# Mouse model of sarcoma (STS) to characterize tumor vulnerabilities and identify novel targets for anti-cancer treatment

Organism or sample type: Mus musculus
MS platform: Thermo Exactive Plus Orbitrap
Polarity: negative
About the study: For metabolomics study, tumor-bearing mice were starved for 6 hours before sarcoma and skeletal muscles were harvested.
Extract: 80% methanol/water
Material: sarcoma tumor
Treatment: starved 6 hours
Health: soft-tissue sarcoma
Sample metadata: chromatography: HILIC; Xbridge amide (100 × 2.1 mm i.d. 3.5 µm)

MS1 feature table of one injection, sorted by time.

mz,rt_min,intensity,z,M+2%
334.076,1.64,8.8e4,-,-
137.024,1.64,7.7e4,-,-
449.150,1.64,7.7e4,-,-
157.087,1.64,3.8e4,-,-
185.028,1.64,3.2e4,-,-
160.911,1.64,2.0e4,-,-
243.197,1.64,2.0e4,-,-
241.145,1.64,1.9e4,-,-
172.958,1.64,1.5e4,-,-
155.010,1.64,1.3e4,-,-
239.129,1.66,1.5e5,-,-
199.007,1.66,1.0e5,-,-
195.139,1.66,7.7e4,-,-
154.064,1.66,3.3e4,-,-
250.145,1.66,2.7e4,-,-
103.957,1.66,2.6e4,-,-
119.976,1.66,1.4e4,-,-
83.025,1.66,1.3e4,-,-
345.244,1.69,2.3e5,-,-
254.982,1.69,2.2e5,-,-
116.929,1.69,1.8e5,-,-
171.103,1.69,1.6e5,-,-
237.149,1.69,1.5e5,-,-
171.012,1.69,1.4e5,-,-
249.186,1.69,1.1e5,-,-
347.259,1.69,1.0e5,-,-
96.960,1.69,1.0e5,-,-
359.222,1.69,9.2e4,-,-
147.946,1.69,6.7e4,-,-
267.197,1.69,5.0e4,-,-
323.260,1.69,4.8e4,-,-
223.134,1.69,3.9e4,-,-
115.040,1.69,3.3e4,-,-
237.186,1.71,3.6e5,-,-
124.991,1.71,3.4e5,-,-
275.202,1.71,2.9e5,1,-
223.170,1.71,2.6e5,-,-
317.212,1.71,2.0e5,-,-
361.237,1.71,1.9e5,-,-
213.186,1.71,1.9e5,-,-
321.243,1.71,1.7e5,-,-
180.034,1.71,1.7e5,-,-
239.202,1.71,1.5e5,-,-
771.522,1.71,1.4e5,1,-
153.981,1.71,1.2e5,-,-
239.165,1.71,1.1e5,-,-
236.106,1.71,1.0e5,-,-
221.155,1.71,1.0e5,-,-
559.473,1.71,1.0e5,-,-
375.221,1.71,9.6e4,-,-
355.264,1.71,8.0e4,-,-
270.208,1.71,5.7e4,-,-
265.217,1.71,5.4e4,-,-
185.155,1.73,2.7e5,-,-
555.274,1.73,2.6e5,1,-
197.155,1.73,2.2e5,-,-
535.472,1.73,1.8e5,1,-
654.487,1.73,1.5e5,1,-
210.107,1.73,1.3e5,-,-
561.489,1.73,1.0e5,-,-
83.050,1.73,9.7e4,-,-
256.248,1.73,9.5e4,-,-
392.133,1.73,9.2e4,-,-
244.138,1.73,8.4e4,-,-
183.139,1.73,8.3e4,-,-
555.442,1.73,8.0e4,-,-
213.149,1.73,7.4e4,-,-
291.196,1.73,7.3e4,-,-
211.170,1.73,6.2e4,-,-
416.022,1.73,5.2e4,-,-
286.091,1.75,3.3e5,-,-
271.228,1.75,3.3e5,1,-
166.978,1.75,3.2e5,1,57
630.487,1.75,3.2e5,1,-
116.934,1.75,3.1e5,-,-
507.272,1.75,3.0e5,1,-
233.155,1.75,3.0e5,-,-
511.473,1.75,2.3e5,1,-
537.488,1.75,2.1e5,-,-
314.122,1.75,1.4e5,-,-
333.113,1.75,1.4e5,-,-
745.504,1.75,1.4e5,1,-
656.501,1.75,1.1e5,1,-
387.233,1.75,1.0e5,-,-
221.082,1.75,8.2e4,-,-
163.112,1.75,7.5e4,-,-
420.250,1.75,7.4e4,-,-
517.201,1.75,7.4e4,-,-
235.170,1.75,7.1e4,-,-
581.457,1.75,2.8e4,-,-
563.505,1.75,2.8e4,-,-
107.050,1.75,2.4e4,-,-
404.187,1.77,3.6e5,1,-
239.060,1.77,3.6e5,-,-
299.180,1.77,2.9e5,-,-
110.976,1.77,2.9e5,-,-
306.114,1.77,2.8e5,-,-
211.076,1.77,2.1e5,-,-
254.912,1.77,1.9e5,-,-
70.313,1.77,1.5e5,-,-
149.097,1.77,1.3e5,-,-
167.108,1.77,1.2e5,-,-
256.910,1.77,1.1e5,-,-
335.222,1.77,1.0e5,-,-
315.197,1.77,9.8e4,-,-
191.144,1.77,9.6e4,-,-
510.228,1.77,9.3e4,-,-
377.236,1.77,8.7e4,-,-
209.949,1.77,7.9e4,-,-
382.239,1.77,7.7e4,-,-
132.868,1.77,7.5e4,-,-
265.181,1.77,7.3e4,-,-
191.108,1.77,6.8e4,-,-
115.004,1.77,6.4e4,-,-
357.280,1.77,3.5e4,-,-
91.022,1.77,3.1e4,-,-
71.060,1.77,1.7e4,-,-
134.007,1.79,3.3e5,-,-
293.191,1.79,3.3e5,1,-
200.108,1.79,3.0e5,-,-
337.236,1.79,2.1e5,-,-
223.028,1.79,1.7e5,-,-
667.423,1.79,1.6e5,1,-
189.128,1.79,1.1e5,-,-
309.207,1.79,1.1e5,-,-
228.120,1.79,1.1e5,-,-
315.233,1.79,1.1e5,-,-
313.079,1.79,1.1e5,-,-
117.046,1.79,1.1e5,-,-
255.280,1.79,1.1e5,-,-
385.166,1.79,9.4e4,-,-
665.407,1.79,9.2e4,-,-
155.108,1.79,9.0e4,-,-
313.238,1.79,9.0e4,-,-
211.134,1.79,8.5e4,-,-
186.111,1.79,8.0e4,-,-
483.273,1.79,8.0e4,-,-
436.343,1.79,7.4e4,-,-
319.097,1.79,5.9e4,-,-
161.914,1.79,5.7e4,-,-
71.013,1.79,5.3e4,-,-
207.139,1.79,2.2e4,-,-
194.989,1.81,3.3e5,-,-
213.056,1.81,2.9e5,-,-
451.229,1.81,2.7e5,-,-
112.052,1.81,2.7e5,-,-
165.041,1.81,2.6e5,-,-
257.984,1.81,2.2e5,-,-
355.228,1.81,1.8e5,1,-
119.017,1.81,1.8e5,-,-
118.030,1.81,1.7e5,-,-
453.157,1.81,1.5e5,-,-
477.245,1.81,1.4e5,-,-
315.254,1.81,1.0e5,-,-
317.249,1.81,1.0e5,-,-
773.535,1.81,9.6e4,1,-
240.994,1.81,9.5e4,-,-
363.252,1.81,8.8e4,-,-
95.952,1.81,8.8e4,-,-
325.217,1.81,8.7e4,-,-
187.134,1.81,7.9e4,-,-
431.171,1.81,7.8e4,-,-
400.307,1.81,7.1e4,-,-
234.158,1.81,6.0e4,-,-
119.050,1.81,5.5e4,-,-
284.258,1.81,4.8e4,-,-
304.229,1.81,3.4e4,-,-
171.096,1.82,3.1e5,-,-
156.060,1.82,1.5e5,-,-
265.109,1.82,1.2e5,-,-
141.092,1.82,1.1e5,-,-
145.080,1.82,1.0e5,-,-
695.314,1.82,8.7e4,-,-
215.129,1.82,8.6e4,-,-
149.061,1.82,7.2e4,-,-
413.291,1.84,3.2e5,1,-
94.981,1.84,3.0e5,-,-
151.040,1.84,3.0e5,-,-
173.075,1.84,2.9e5,-,-
178.054,1.84,1.9e5,-,-
144.045,1.84,1.8e5,-,-
461.291,1.84,1.7e5,-,-
295.264,1.84,1.3e5,-,-
198.071,1.84,1.3e5,-,-
179.071,1.84,1.2e5,-,-
245.012,1.84,1.2e5,-,-
330.265,1.84,1.1e5,-,-
424.286,1.84,1.1e5,-,-
199.134,1.84,8.4e4,-,-
163.043,1.84,8.0e4,-,-
159.103,1.84,8.0e4,-,-
80.965,1.84,7.4e4,-,-
136.017,1.84,6.7e4,-,-
76.970,1.84,5.8e4,-,-
443.296,1.84,5.7e4,-,-
223.181,1.84,5.5e4,-,-
220.098,1.84,5.2e4,-,-
169.971,1.84,4.8e4,-,-
164.021,1.86,3.4e5,-,-
261.222,1.86,3.2e5,1,-
